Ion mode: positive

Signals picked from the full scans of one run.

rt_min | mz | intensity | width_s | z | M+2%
7.13 | 217.104 | 4.1e3 | 5 | - | -
7.13 | 490.329 | 1.6e4 | 3 | - | -
7.13 | 508.567 | 1.1e4 | 2 | - | -
7.14 | 437.781 | 3.8e3 | 3 | - | -
7.14 | 221.120 | 3.5e4 | 3 | 2 | -
7.14 | 367.195 | 1.2e4 | 3 | 1 | -
7.14 | 441.236 | 8.9e3 | 3 | 1 | -
7.14 | 293.224 | 4.0e3 | 3 | - | -
7.14 | 422.265 | 4.0e3 | 2 | - | -
7.15 | 487.237 | 2.2e4 | 3 | 1 | -
7.15 | 184.111 | 2.1e4 | 4 | 2 | -
7.15 | 219.210 | 1.0e4 | 4 | 1 | -
7.15 | 348.241 | 6.0e3 | 3 | 2 | -
7.15 | 425.477 | 4.4e3 | 2 | - | -
7.15 | 193.117 | 4.3e3 | 3 | 2 | -
7.15 | 385.751 | 4.2e3 | 3 | - | -
7.15 | 471.258 | 4.1e3 | 2 | - | -
7.15 | 238.222 | 3.9e3 | 3 | - | -
7.15 | 329.269 | 2.5e4 | 3 | 1 | -
7.15 | 237.222 | 2.3e4 | 2 | - | -
7.15 | 294.670 | 2.1e4 | 4 | 2 | -
7.15 | 550.623 | 1.2e4 | 2 | - | -
7.15 | 397.243 | 5.3e3 | 3 | 1 | -
7.15 | 458.798 | 4.9e3 | 3 | - | -
7.15 | 204.625 | 3.8e3 | 4 | 2 | -
7.15 | 495.811 | 3.6e3 | 3 | - | -
7.16 | 351.248 | 9.8e3 | 4 | 1 | -
7.16 | 634.335 | 7.3e3 | 3 | 1 | -
7.16 | 334.204 | 5.1e3 | 3 | - | -
7.16 | 430.211 | 4.7e3 | 4 | - | -
7.16 | 450.307 | 4.1e3 | 3 | - | -
7.17 | 125.086 | 5.0e3 | 11 | - | -
7.17 | 229.142 | 3.6e3 | 18 | - | -
7.18 | 217.107 | 4.6e3 | 4 | - | -
7.18 | 225.911 | 6.1e3 | 9 | 1 | -
7.18 | 217.104 | 4.8e3 | 3 | - | -
7.19 | 400.271 | 5.2e3 | 32 | - | -
7.20 | 564.261 | 1.0e4 | 9 | 1 | -
7.20 | 282.635 | 9.0e3 | 8 | - | -
7.20 | 409.164 | 4.3e3 | 3 | - | -
7.20 | 548.294 | 2.1e4 | 11 | 1 | -
7.20 | 325.201 | 7.7e3 | 3 | 1 | 25
7.21 | 359.150 | 1.3e4 | 3 | 1 | -
7.21 | 285.221 | 1.0e4 | 3 | 1 | -
7.21 | 347.195 | 3.9e3 | 3 | - | -
7.21 | 546.352 | 4.6e3 | 4 | 1 | -
7.22 | 781.551 | 1.1e4 | 7 | - | -
7.22 | 854.562 | 7.0e3 | 7 | 1 | 18
7.22 | 751.397 | 5.1e3 | 3 | 1 | -
7.22 | 768.575 | 4.4e3 | 8 | - | -
7.22 | 778.534 | 1.4e4 | 7 | 1 | -
7.22 | 484.249 | 1.1e4 | 4 | - | -
7.22 | 502.259 | 6.9e3 | 4 | - | -
7.22 | 261.646 | 6.2e3 | 4 | - | -
7.22 | 567.273 | 6.0e3 | 5 | 1 | -
7.22 | 632.431 | 4.8e3 | 5 | 2 | -
7.22 | 300.289 | 4.0e3 | 3 | - | -
7.22 | 450.324 | 3.8e3 | 2 | - | -
7.23 | 337.273 | 3.2e4 | 3 | 1 | -
7.23 | 461.234 | 3.1e4 | 3 | 1 | -
7.23 | 485.302 | 2.9e4 | 3 | 2 | -
7.23 | 804.549 | 2.4e4 | 7 | 1 | -
7.23 | 263.237 | 2.1e4 | 3 | 1 | -
7.23 | 522.247 | 2.1e4 | 4 | 1 | 39
7.23 | 445.269 | 2.1e4 | 4 | 1 | -
7.23 | 867.541 | 1.2e4 | 6 | 1 | -
7.23 | 429.780 | 1.2e4 | 3 | 2 | -
7.23 | 312.326 | 1.2e4 | 3 | 1 | -
7.23 | 550.280 | 1.2e4 | 2 | - | -
7.23 | 245.227 | 1.2e4 | 3 | 1 | -
7.23 | 969.593 | 8.9e3 | 3 | 1 | 18
7.23 | 798.538 | 8.4e3 | 7 | 1 | -
7.23 | 488.538 | 7.7e3 | 3 | - | -
7.23 | 377.265 | 7.4e3 | 3 | 1 | -
7.23 | 833.582 | 5.7e3 | 9 | - | -
7.23 | 477.315 | 4.7e3 | 3 | 2 | -
7.23 | 265.166 | 4.4e3 | 3 | 2 | -
7.23 | 931.647 | 4.3e3 | 3 | 1 | -
7.24 | 355.283 | 1.2e4 | 4 | - | -
7.24 | 448.318 | 1.1e4 | 3 | - | -
7.24 | 439.235 | 9.7e3 | 4 | - | -
7.24 | 392.291 | 7.5e3 | 4 | 1 | -
7.24 | 253.652 | 6.6e3 | 4 | - | -
7.24 | 467.933 | 5.9e3 | 2 | - | -
7.24 | 282.140 | 4.2e3 | 3 | - | -
7.24 | 534.301 | 7.3e3 | 4 | 1 | -
7.24 | 530.357 | 5.4e3 | 3 | 1 | -
7.24 | 388.393 | 5.4e3 | 4 | 1 | -
7.24 | 217.107 | 3.6e3 | 2 | - | -
7.25 | 508.370 | 2.0e4 | 3 | - | -
7.25 | 733.404 | 7.8e3 | 3 | 1 | -
7.25 | 509.380 | 4.7e3 | 2 | - | -
7.25 | 287.236 | 4.1e3 | 3 | - | -
7.26 | 379.284 | 2.4e4 | 4 | 1 | -
7.26 | 401.266 | 1.7e4 | 3 | 1 | -
7.26 | 209.120 | 7.6e3 | 3 | 2 | -
7.27 | 485.113 | 1.1e4 | 3 | - | -
7.27 | 274.673 | 4.2e3 | 4 | - | -
7.27 | 486.110 | 4.1e3 | 3 | - | -
7.27 | 445.120 | 4.0e3 | 3 | 1 | -
